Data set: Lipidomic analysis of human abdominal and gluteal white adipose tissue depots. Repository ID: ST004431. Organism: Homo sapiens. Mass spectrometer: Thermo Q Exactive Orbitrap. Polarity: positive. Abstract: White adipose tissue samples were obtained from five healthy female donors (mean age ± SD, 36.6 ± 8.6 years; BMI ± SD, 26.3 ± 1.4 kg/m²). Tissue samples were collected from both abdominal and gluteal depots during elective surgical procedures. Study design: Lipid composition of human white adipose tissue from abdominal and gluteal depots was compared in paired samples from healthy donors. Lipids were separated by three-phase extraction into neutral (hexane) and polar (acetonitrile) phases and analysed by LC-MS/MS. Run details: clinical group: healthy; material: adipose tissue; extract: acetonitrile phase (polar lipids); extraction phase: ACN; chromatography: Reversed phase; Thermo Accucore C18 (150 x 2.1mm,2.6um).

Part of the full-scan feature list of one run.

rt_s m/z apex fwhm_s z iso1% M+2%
1230 400.8284 5.8e4 40 - - -
1233 808.7402 4.5e5 43 1 55 -
1236 385.1791 1.1e5 990 - - -
1236 378.9013 9.6e4 862 - - -
1236 295.2125 5.8e4 65 - - -
1236 371.8851 5.4e4 16 - - -
1236 307.1905 5.1e4 13 - - -
1238 464.8955 7.5e4 797 - - -
1238 531.4093 6.4e4 139 - - -
1238 417.3019 5.8e4 45 - - -
1238 659.5152 5.2e4 45 - - -
1238 615.9580 4.8e4 22 - - -
1241 928.8338 3.7e5 16 1 60 19
1241 299.2222 6.9e4 64 - - -
1241 312.2534 6.2e4 46 - - -
1244 432.3327 6.3e4 35 - - -
1244 432.9193 4.7e4 22 - - -
1246 514.8768 8.5e4 830 - - -
1246 623.3053 7.1e4 931 - - -
1246 601.5242 6.7e4 142 - - -
1246 372.1669 6.3e4 86 - - -
1246 701.2564 5.9e4 142 - - -
1246 709.5165 5.5e4 40 - - -
1249 903.8176 4.3e5 27 1 34 -
1249 926.8172 1.9e5 24 1 71 -
1249 947.7301 1.6e5 16 1 58 -
1249 291.1948 6.0e4 59 - - -
1252 843.6850 5.1e5 14 1 56 -
1252 769.5277 3.2e5 16 1 52 -
1252 764.5732 1.7e5 14 - - -
1252 931.7730 1.6e5 24 1 54 -
1252 896.7970 8.3e4 115 - - -
1252 615.4564 7.7e4 16 - - -
1252 698.5940 6.5e4 171 - - -
1252 974.8143 5.9e4 54 - - -
1252 314.2778 5.8e4 78 - - -
1255 522.3856 6.6e4 62 - - -
1255 407.2829 5.3e4 30 - - -
1257 730.5853 5.1e5 16 1 49 -
1257 713.5582 2.0e5 14 1 58 -
1257 571.4297 5.6e4 38 - - -
1260 359.2054 5.0e4 27 - - -
1260 264.9290 4.8e4 59 - - -
1263 888.8035 3.8e5 14 1 59 15
1263 893.7590 2.7e5 16 1 66 -
1263 507.1392 8.6e4 859 - - -
1263 532.8828 6.0e4 70 - - -
1263 688.5227 5.6e4 32 - - -
1263 251.1636 5.2e4 56 - - -
1263 290.8672 5.1e4 40 - - -
1266 817.6704 1.1e5 11 - - -
1266 396.9077 6.4e4 27 - - -
1266 356.3894 5.8e4 355 - - -
1266 504.8614 5.3e4 32 - - -
1268 687.2034 5.1e4 16 - - -
1271 626.5373 6.8e4 612 - - -
1271 289.1782 4.6e4 21 - - -
1274 867.7438 5.3e5 19 1 57 19
1274 468.8162 5.6e4 19 - - -
1274 964.7863 5.0e4 13 - - -
1274 532.4404 4.4e4 19 - - -
1276 593.4436 6.2e4 21 - - -
1282 333.3353 5.4e4 43 - - -
1282 489.8771 4.7e4 37 - - -
1284 836.7717 4.8e5 43 1 59 -
1284 841.7275 3.9e5 21 1 61 18
1284 582.8637 5.9e4 142 - - -
1284 601.4729 4.4e4 19 - - -
1287 894.8107 4.6e4 21 - - -
1287 565.8199 4.4e4 29 - - -
1292 536.8038 5.9e4 21 - - -
1292 263.0821 5.2e4 29 - - -
1292 417.3018 5.2e4 29 - - -
1292 974.8151 4.7e4 45 - - -
1295 930.8494 3.4e5 13 1 73 -
1295 358.3685 5.8e4 64 - - -
1295 964.7857 5.6e4 75 - - -
1295 402.3586 5.5e4 62 - - -
1295 303.1581 5.0e4 16 - - -
1295 420.9691 4.8e4 37 - - -
1298 810.7553 4.1e5 19 1 56 -
1298 815.7111 3.2e5 43 1 65 17
1298 928.8344 2.4e5 16 1 61 -
1298 933.7898 1.9e5 16 1 63 -
1298 926.8189 6.3e4 13 - - -
1298 439.3160 5.4e4 27 - - -
1298 255.9786 4.8e4 43 - - -
1300 729.5207 5.7e4 57 - - -
1300 396.9076 5.3e4 53 - - -
1300 307.1904 5.0e4 99 - - -
1303 905.8331 4.1e5 24 1 44 -
1303 358.1513 7.6e4 812 - - -
1306 890.8185 2.0e5 24 1 65 -
1306 949.7457 1.4e5 13 1 58 -
1306 577.5201 8.0e4 27 - - -
1306 436.8585 5.7e4 29 - - -
1306 313.0976 5.7e4 21 - - -
1306 274.8817 4.6e4 27 - - -
1308 862.7509 6.6e4 45 - - -
1308 270.2149 6.3e4 756 - - -
